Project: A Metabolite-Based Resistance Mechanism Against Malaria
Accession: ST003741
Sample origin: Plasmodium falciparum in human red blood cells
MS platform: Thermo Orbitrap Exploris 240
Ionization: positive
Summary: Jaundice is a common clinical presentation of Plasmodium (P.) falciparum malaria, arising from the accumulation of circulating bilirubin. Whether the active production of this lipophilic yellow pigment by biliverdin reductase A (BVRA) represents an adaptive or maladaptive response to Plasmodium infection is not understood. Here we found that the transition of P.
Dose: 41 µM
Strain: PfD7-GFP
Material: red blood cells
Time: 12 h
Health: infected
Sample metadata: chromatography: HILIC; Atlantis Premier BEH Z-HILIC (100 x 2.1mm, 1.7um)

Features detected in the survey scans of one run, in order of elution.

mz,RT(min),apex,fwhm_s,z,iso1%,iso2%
754.2868,5.58,9.8e4,20,-,-,-
281.0295,5.58,7.1e4,15,-,-,-
234.0267,5.59,8.3e4,19,-,-,-
116.0817,5.59,8.1e4,11,-,-,-
259.0476,5.59,5.9e4,15,-,-,-
122.0710,5.61,3.7e5,26,-,-,-
69.0698,5.61,1.9e5,17,-,-,-
408.2058,5.62,4.4e5,14,-,-,-
188.1390,5.62,3.8e5,9,-,-,-
138.1155,5.62,2.0e5,18,-,-,-
268.1105,5.62,8.1e4,25,-,-,-
244.0924,5.62,6.9e4,14,-,-,-
527.2492,5.62,6.0e4,16,-,-,-
132.0985,5.64,3.5e5,10,-,-,-
175.0863,5.64,2.0e5,11,-,-,-
265.1208,5.64,8.8e4,24,-,-,-
447.2019,5.64,7.9e4,9,-,-,-
309.1781,5.64,6.1e4,7,-,-,-
76.0391,5.65,2.8e5,12,-,-,-
279.1335,5.65,1.8e5,16,-,-,-
267.1072,5.67,4.9e5,27,-,-,-
188.1390,5.67,4.5e5,5,-,-,-
447.2555,5.68,1.9e5,12,1,21,-
266.1084,5.68,1.1e5,24,-,-,-
409.2093,5.68,9.2e4,13,-,-,-
265.1021,5.68,8.9e4,20,-,-,-
266.1186,5.68,8.9e4,21,1,21,-
265.1032,5.68,8.1e4,11,-,-,-
79.0211,5.70,5.0e5,6,-,-,-
195.1224,5.70,2.8e5,12,-,-,-
267.1270,5.70,5.8e4,15,-,-,-
144.1054,5.72,5.8e5,9,-,-,-
144.0982,5.72,5.4e5,11,-,-,-
144.1063,5.72,2.6e5,13,-,-,-
166.0836,5.72,2.1e5,16,-,-,-
759.2696,5.72,1.8e5,19,1,59,11
309.1182,5.72,1.5e5,25,-,-,-
145.0988,5.73,1.9e5,8,1,14,-
188.1391,5.75,4.7e5,7,1,10,-
329.2066,5.76,8.5e4,9,-,-,-
194.1172,5.79,2.4e5,11,-,-,-
83.0602,5.79,1.8e5,17,-,-,-
190.1435,5.79,1.1e5,11,-,-,-
374.3008,5.79,8.8e4,7,-,-,-
178.0860,5.79,6.9e4,13,-,-,-
276.1008,5.81,3.9e5,21,1,25,6
195.1224,5.81,3.2e5,17,-,-,-
360.1985,5.81,3.0e5,11,1,16,-
79.0210,5.82,4.4e5,11,-,-,-
171.1489,5.82,2.3e5,21,-,-,-
189.0736,5.82,2.3e5,6,-,-,-
176.1390,5.82,2.1e5,4,-,-,-
146.1648,5.82,9.5e4,11,-,-,-
274.1217,5.82,7.0e4,23,-,-,-
156.0418,5.85,2.2e5,4,-,-,-
118.0825,5.85,2.0e5,8,-,-,-
118.0825,5.85,1.6e5,4,-,-,-
72.0806,5.85,9.7e4,11,-,-,-
261.1805,5.88,1.5e5,11,1,14,-
164.1278,5.88,1.0e5,15,-,-,-
140.0679,5.88,1.0e5,5,-,-,-
60.0443,5.90,1.2e5,113,-,-,-
520.2505,5.92,2.6e5,10,1,32,-
455.2217,5.92,1.3e5,15,1,21,-
186.1121,5.93,5.6e5,15,1,10,-
118.0832,5.93,5.3e5,7,-,-,-
361.2188,5.93,4.2e5,18,-,-,-
83.0602,5.93,2.1e5,34,-,-,-
471.1956,5.93,1.4e5,14,1,23,-
118.0834,5.95,5.0e5,7,-,-,-
303.1910,5.95,4.7e5,9,1,17,-
355.1138,5.95,6.0e4,20,-,-,-
88.0755,5.96,1.7e5,196,-,-,-
636.3339,5.96,5.8e4,13,-,-,-
146.0921,5.98,2.8e5,12,1,8,-
433.2397,5.99,1.4e5,13,1,20,-
733.2542,5.99,1.1e5,18,-,-,-
188.1277,6.01,3.7e5,4,-,-,-
299.1345,6.02,4.2e5,17,1,13,-
346.2330,6.02,2.3e5,14,1,17,-
140.0680,6.02,1.8e5,15,-,-,-
653.2965,6.02,1.3e5,16,1,32,-
118.1037,6.02,8.2e4,11,-,-,-
508.0021,6.02,6.4e4,54,-,-,-
362.2222,6.02,6.2e4,18,-,-,-
156.0419,6.04,5.4e5,10,-,-,-
146.0922,6.04,3.0e5,5,-,-,-
669.2703,6.04,8.8e4,15,-,-,-
317.1580,6.04,8.4e4,17,-,-,-
372.0805,6.04,6.4e4,15,-,-,-
734.2575,6.04,6.2e4,17,-,-,-
257.1468,6.07,1.6e5,12,1,15,-
358.2330,6.07,1.5e5,11,1,17,-
273.1207,6.07,9.3e4,12,-,-,-
156.0718,6.09,3.7e5,4,-,-,-
176.1278,6.10,4.2e5,5,-,-,-
184.1329,6.10,4.2e5,9,1,12,-
118.0921,6.10,9.5e4,7,-,-,-
184.0900,6.13,1.5e5,13,-,-,-
118.0692,6.13,6.8e4,10,-,-,-
88.0755,6.15,1.6e5,8,-,-,-
177.1343,6.16,2.8e5,8,1,9,-
76.0391,6.16,1.5e5,20,-,-,-
194.1172,6.18,2.7e5,23,-,-,-
60.0555,6.18,7.5e4,5,-,-,-
383.1378,6.19,4.9e5,10,1,17,5
195.1225,6.21,2.8e5,88,-,-,-
241.1618,6.22,6.5e4,19,-,-,-
130.1588,6.24,2.2e5,38,-,-,-
86.0962,6.24,1.6e5,21,-,-,-
60.0555,6.24,1.3e5,7,-,-,-
614.2709,6.24,1.0e5,12,1,30,-
162.0758,6.24,1.0e5,14,-,-,-
104.0526,6.24,9.5e4,11,-,-,-
79.0210,6.25,3.7e5,22,-,-,-
177.1312,6.25,2.1e5,6,1,10,-
133.0315,6.25,1.9e5,13,-,-,-
170.1173,6.25,9.9e4,17,-,-,-
138.0483,6.27,8.7e4,13,-,-,-
155.0685,6.27,7.2e4,10,-,-,-
158.0677,6.27,6.2e4,12,-,-,-
146.1649,6.28,2.9e5,13,1,10,-
203.2227,6.28,1.2e5,13,-,-,-
241.1466,6.30,7.6e4,24,-,-,-
145.1333,6.32,1.0e5,16,-,-,-
130.1588,6.33,2.4e5,10,-,-,-
241.1466,6.33,7.9e4,31,-,-,-
88.0755,6.35,2.0e5,9,-,-,-
174.1122,6.35,7.4e4,11,-,-,-
97.0758,6.36,8.0e4,115,-,-,-
144.1018,6.38,4.0e5,22,-,-,-
185.9831,6.38,1.9e5,69,-,-,-
148.1240,6.39,6.2e4,10,-,-,-
90.0548,6.41,1.5e5,7,-,-,-
147.1144,6.41,9.9e4,12,-,-,-
145.1082,6.41,6.2e4,14,-,-,-
251.0693,6.44,4.3e5,13,1,9,6
184.9852,6.44,2.7e5,15,-,-,-
72.0806,6.44,1.5e5,25,-,-,-
194.1172,6.47,3.6e5,33,-,-,-
130.1588,6.47,2.4e5,5,-,-,-
166.0860,6.49,1.0e5,14,-,-,-
223.0307,6.50,9.4e4,13,-,-,-
79.0210,6.52,3.2e5,76,1,3,-
90.0548,6.55,1.4e5,9,-,-,-
240.1802,6.56,7.9e4,41,-,-,-
186.1122,6.58,2.3e5,10,1,9,-
86.0962,6.61,1.3e5,7,-,-,-
115.0864,6.61,6.4e4,26,-,-,-
113.1071,6.63,2.5e5,58,-,-,-
130.1588,6.67,2.7e5,29,-,-,-
184.9852,6.72,3.0e5,43,-,-,-
88.0755,6.72,2.2e5,23,-,-,-
245.1856,6.72,1.1e5,21,-,-,-
242.1515,6.72,8.7e4,45,-,-,-
375.3212,6.72,6.7e4,27,-,-,-
160.0965,6.73,1.5e5,3,-,-,-
186.9807,6.73,1.3e5,99,-,-,-
130.0860,6.73,1.1e5,5,-,-,-
374.3008,6.73,8.7e4,43,-,-,-
278.1165,6.75,1.6e5,7,1,11,-
341.0117,6.75,1.0e5,7,-,-,-
205.9613,6.75,6.8e4,8,-,-,-
356.9856,6.75,6.7e4,7,-,-,-
189.9874,6.76,1.5e5,8,-,-,-
100.1119,6.76,1.2e5,112,-,-,-
241.1480,6.76,9.4e4,11,-,-,-
76.0940,6.76,9.4e4,4,-,-,-
212.1060,6.76,9.1e4,14,-,-,-
346.1967,6.76,7.3e4,6,-,-,-
168.0686,6.78,1.7e5,20,-,-,-
174.0135,6.78,1.2e5,8,-,-,-
166.0859,6.78,1.0e5,106,-,-,-
148.0966,6.79,1.0e5,11,-,-,-
76.0940,6.81,2.5e5,4,-,-,-
118.0894,6.83,6.5e4,10,-,-,-
88.0755,6.86,2.7e5,6,-,-,-
202.0529,6.86,1.5e5,10,1,10,-
84.0805,6.86,1.2e5,5,-,-,-
76.0940,6.87,4.3e5,4,-,-,-
733.2543,6.87,1.6e5,9,1,49,-
185.9831,6.89,2.8e5,60,-,-,-
119.0830,6.89,7.0e4,10,-,-,-
101.0595,6.90,9.0e4,6,-,-,-
122.0994,6.90,8.6e4,9,-,-,-
100.0754,6.90,7.1e4,6,-,-,-
261.0376,6.90,7.0e4,11,-,-,-
291.0844,6.90,6.0e4,6,-,-,-
76.0940,6.92,4.1e5,6,-,-,-
64.0156,6.92,1.6e5,17,-,-,-
84.0806,6.92,1.4e5,6,-,-,-
276.1549,6.92,1.4e5,15,1,14,-
220.0110,6.92,9.4e4,11,-,-,-
230.1131,6.92,9.4e4,8,-,-,-
167.0125,6.92,7.0e4,74,-,-,-
174.0498,6.92,6.4e4,7,-,-,-
328.1385,6.92,5.9e4,15,-,-,-
203.2226,6.93,3.2e5,19,-,-,-
160.0931,6.93,8.5e4,6,-,-,-
162.0498,6.93,7.2e4,9,-,-,-
684.1626,6.93,6.0e4,13,-,-,-
244.1110,6.95,1.3e5,15,1,14,-
160.1009,6.95,9.2e4,12,-,-,-
160.0918,6.95,6.9e4,11,-,-,-
219.1448,6.95,6.7e4,12,-,-,-
194.1383,6.96,2.8e5,10,-,-,-
121.0871,6.98,1.5e5,3,-,-,-
204.1338,6.99,2.8e5,11,1,8,-
171.1489,6.99,2.4e5,64,-,-,-
218.1496,6.99,2.2e5,14,1,13,-
221.0917,6.99,1.2e5,12,1,18,-
100.0755,6.99,7.9e4,5,-,-,-
362.2280,6.99,5.8e4,6,-,-,-
117.0737,7.01,2.2e5,3,-,-,-
86.0962,7.01,1.4e5,60,-,-,-
72.0806,7.03,4.1e5,10,-,-,-
194.1383,7.03,3.5e5,5,1,7,-
162.1122,7.03,3.2e5,9,1,11,-
225.1206,7.03,1.2e5,6,-,-,-
185.1281,7.03,9.0e4,7,-,-,-
241.0945,7.03,7.0e4,6,-,-,-
114.0660,7.06,2.4e5,109,-,-,-
106.0860,7.06,1.0e5,11,-,-,-
494.8106,7.07,5.1e5,3,-,-,-
175.1438,7.07,3.8e5,9,1,9,-
117.0673,7.07,9.2e4,4,-,-,-
260.9927,7.09,8.4e4,8,-,-,-
146.0809,7.10,8.4e4,10,-,-,-
175.1155,7.12,3.0e5,10,1,7,-
200.1278,7.12,1.4e5,13,-,-,-
117.0674,7.13,1.5e5,6,-,-,-
237.0866,7.13,1.4e5,12,1,16,-
294.1543,7.13,8.8e4,22,1,21,-
176.0081,7.13,8.0e4,8,-,-,-
287.0531,7.13,6.2e4,7,-,-,-
208.0634,7.13,6.2e4,7,-,-,-
74.0784,7.15,3.4e5,9,-,-,-
170.9696,7.15,2.5e5,7,-,-,-
731.2386,7.15,2.1e5,8,1,46,17
158.0921,7.15,1.8e5,7,1,7,-
186.9434,7.15,1.2e5,8,-,-,-
283.1318,7.15,7.1e4,9,-,-,-
278.1165,7.15,5.8e4,7,-,-,-
120.0838,7.16,2.3e5,9,-,-,-
138.0523,7.16,7.4e4,6,-,-,-
160.0342,7.18,1.6e5,8,-,-,-
601.3180,7.18,6.0e4,7,1,34,-
116.0733,7.20,1.7e5,5,-,-,-
203.2227,7.21,5.6e5,7,1,12,-
255.0972,7.21,4.5e5,10,-,-,-
146.1649,7.21,3.4e5,10,1,8,-
241.1474,7.23,6.1e4,25,-,-,-
194.1172,7.26,3.5e5,25,-,-,-
72.0806,7.26,2.6e5,15,-,-,-
241.1464,7.26,6.4e4,23,-,-,-
494.8108,7.27,4.3e5,4,1,12,-
113.1071,7.27,3.2e5,24,-,-,-
139.1227,7.27,2.3e5,86,-,-,-
470.8109,7.27,1.9e5,4,-,-,-
511.8373,7.27,1.0e5,4,-,-,-
303.8832,7.27,8.1e4,4,-,-,-
535.8373,7.27,7.9e4,4,-,-,-
284.2063,7.27,7.8e4,77,-,-,-
538.7980,7.27,6.3e4,3,-,-,-
492.8155,7.27,6.2e4,5,-,-,-
512.8215,7.27,6.2e4,3,-,-,-
375.3211,7.29,8.2e4,16,1,24,-
146.1173,7.30,3.9e5,8,1,8,-
393.3384,7.30,6.8e4,10,1,26,-
115.1228,7.32,2.7e5,28,-,-,-
102.1275,7.32,1.3e5,81,1,10,-
143.1540,7.32,7.4e4,35,-,-,-
194.1172,7.33,3.6e5,9,-,-,-
90.0911,7.33,9.9e4,100,-,-,-
217.1043,7.33,6.2e4,19,-,-,-
84.9110,7.35,4.6e5,3,-,-,-
255.0972,7.35,3.0e5,6,1,12,-
88.0755,7.35,2.4e5,16,-,-,-
184.0941,7.35,9.5e4,7,-,-,-
117.1384,7.35,5.8e4,37,-,-,-
171.1489,7.37,2.1e5,68,-,-,-
162.1168,7.37,8.0e4,7,1,20,86
162.1079,7.37,7.2e4,6,-,-,-
144.1017,7.38,5.4e5,7,1,7,-
130.1588,7.40,2.8e5,34,1,11,-
184.9852,7.40,2.7e5,17,-,-,-
219.0972,7.41,2.6e5,5,1,9,-
64.0156,7.41,1.8e5,30,-,-,-
90.0911,7.41,9.3e4,13,-,-,-
182.1648,7.41,9.1e4,23,1,15,-
240.1802,7.41,8.6e4,19,1,17,-
241.0792,7.41,6.0e4,5,-,-,-
215.1386,7.43,2.5e5,6,1,11,-
114.0911,7.43,9.4e4,38,-,-,-
184.1805,7.44,1.3e5,36,-,-,-
115.1227,7.46,2.4e5,7,1,8,-
157.1333,7.46,5.8e4,38,-,-,-
146.1649,7.47,3.6e5,7,1,8,-
194.1172,7.47,3.3e5,7,-,-,-
122.9238,7.47,1.0e5,4,-,-,-
232.8102,7.49,7.0e4,5,-,-,-
194.8545,7.49,5.8e4,4,-,-,-
230.1514,7.50,1.4e5,5,-,-,-
368.2191,7.50,1.2e5,7,1,22,-
233.0781,7.52,3.3e5,8,1,10,9
103.0387,7.52,2.4e5,4,-,-,-
195.1225,7.52,1.1e5,8,-,-,-
189.0520,7.52,8.7e4,9,-,-,-
163.1093,7.52,6.3e4,6,-,-,-
289.1406,7.52,6.2e4,10,-,-,-
351.0713,7.52,6.0e4,4,-,-,-
132.1016,7.53,4.9e5,6,-,-,-
277.1042,7.53,3.8e5,11,-,-,-
114.0659,7.53,2.1e5,20,-,-,-
202.1434,7.53,1.1e5,8,-,-,-
140.9946,7.53,6.7e4,6,-,-,-
188.1009,7.55,3.5e5,7,1,4,-
165.0542,7.55,1.5e5,6,1,13,-
321.1304,7.55,1.4e5,13,1,13,-
190.1434,7.55,9.6e4,6,-,-,-
509.8760,7.55,7.9e4,13,-,-,-
241.1472,7.55,7.0e4,8,-,-,-
257.9925,7.57,4.7e5,12,1,11,-
264.0126,7.57,1.0e5,11,-,-,-
530.2808,7.58,3.1e5,7,1,28,-
568.2366,7.58,1.1e5,7,1,29,-
60.3037,7.58,7.6e4,5,-,-,-
118.0860,7.60,2.6e5,13,-,-,-
344.8571,7.61,1.0e5,6,-,-,-
222.9401,7.63,2.3e5,6,-,-,-
260.8960,7.63,1.5e5,6,-,-,-
428.8182,7.63,6.5e4,6,-,-,-
122.9202,7.64,9.4e4,7,-,-,-
300.0838,7.66,1.6e5,5,-,-,-
425.9148,7.66,1.2e5,14,-,-,-
341.9536,7.66,9.0e4,12,-,-,-
338.0395,7.66,7.2e4,5,-,-,-
230.0785,7.67,2.0e5,6,-,-,-
259.9906,7.67,7.9e4,11,-,-,-
192.1227,7.69,4.2e5,5,1,9,-
104.0703,7.69,3.1e5,3,-,-,-
280.8179,7.69,1.5e5,30,-,-,-
282.8154,7.69,7.8e4,30,-,-,-
114.8925,7.69,5.9e4,20,-,-,-
464.7627,7.69,5.9e4,10,-,-,-
878.5744,7.70,4.9e5,13,1,39,84
144.1016,7.70,9.2e4,5,-,-,-
182.0574,7.70,8.5e4,6,-,-,-
630.6872,7.72,4.7e5,11,1,12,13
378.8039,7.72,3.5e5,9,-,-,-
60.3037,7.72,2.8e5,9,-,-,-
882.5710,7.72,1.6e5,11,-,-,-
112.8955,7.72,1.5e5,39,-,-,-
126.9205,7.72,1.5e5,12,-,-,-
836.5939,7.72,1.3e5,13,-,-,-
60.5257,7.72,1.2e5,9,-,-,-
797.6137,7.72,9.8e4,12,-,-,-
69.6328,7.72,9.4e4,9,-,-,-
292.8339,7.72,9.3e4,9,-,-,-
72.7121,7.72,7.9e4,11,-,-,-
880.0753,7.72,5.9e4,9,1,57,-
714.6486,7.74,3.4e5,11,1,10,21
210.8817,7.74,2.9e5,12,-,-,-
798.6098,7.74,2.7e5,10,1,14,20
87.0438,7.74,2.5e5,5,-,-,-
86.0598,7.74,2.0e5,5,-,-,-
166.9504,7.74,1.1e5,13,-,-,-
132.1209,7.75,5.4e5,4,-,-,-
290.8550,7.75,2.1e5,11,-,-,-
290.8607,7.75,1.0e5,8,-,-,-
881.5733,7.75,9.6e4,10,-,-,-
206.8808,7.75,7.6e4,6,-,-,-
206.8941,7.75,5.8e4,7,-,-,-
837.5931,7.77,2.0e5,8,1,73,31
206.8906,7.77,1.0e5,10,-,-,-
753.6318,7.77,6.1e4,10,-,-,-
132.1016,7.83,5.8e5,45,-,-,-
694.6786,7.83,1.1e5,7,-,-,-
448.7403,7.83,6.6e4,17,-,-,-
442.7952,7.84,2.4e5,12,1,7,35
526.7563,7.84,2.2e5,17,1,8,45
610.7174,7.84,1.5e5,8,1,10,48
195.1224,7.84,1.2e5,6,-,-,-
214.0836,7.84,1.1e5,7,-,-,-
360.8321,7.84,6.7e4,12,-,-,-
532.7015,7.84,6.6e4,26,-,-,-
358.8340,7.86,2.2e5,30,-,-,-
156.0419,7.86,8.7e4,18,-,-,-
274.8728,7.87,4.7e5,31,1,4,24
116.0704,7.87,3.4e5,34,1,7,-
189.0520,7.87,1.2e5,25,-,-,-
200.0680,7.89,1.8e5,8,1,9,-
190.9116,7.89,1.0e5,39,-,-,-
294.0369,7.89,7.0e4,12,-,-,-
616.1754,7.90,1.9e5,31,-,-,-
270.8547,7.90,6.0e4,40,-,-,-
256.0812,7.92,1.8e5,8,1,11,-
354.8158,7.92,5.8e4,33,-,-,-
510.7825,7.93,8.0e4,10,-,-,-
426.8214,7.95,8.6e4,10,-,-,-
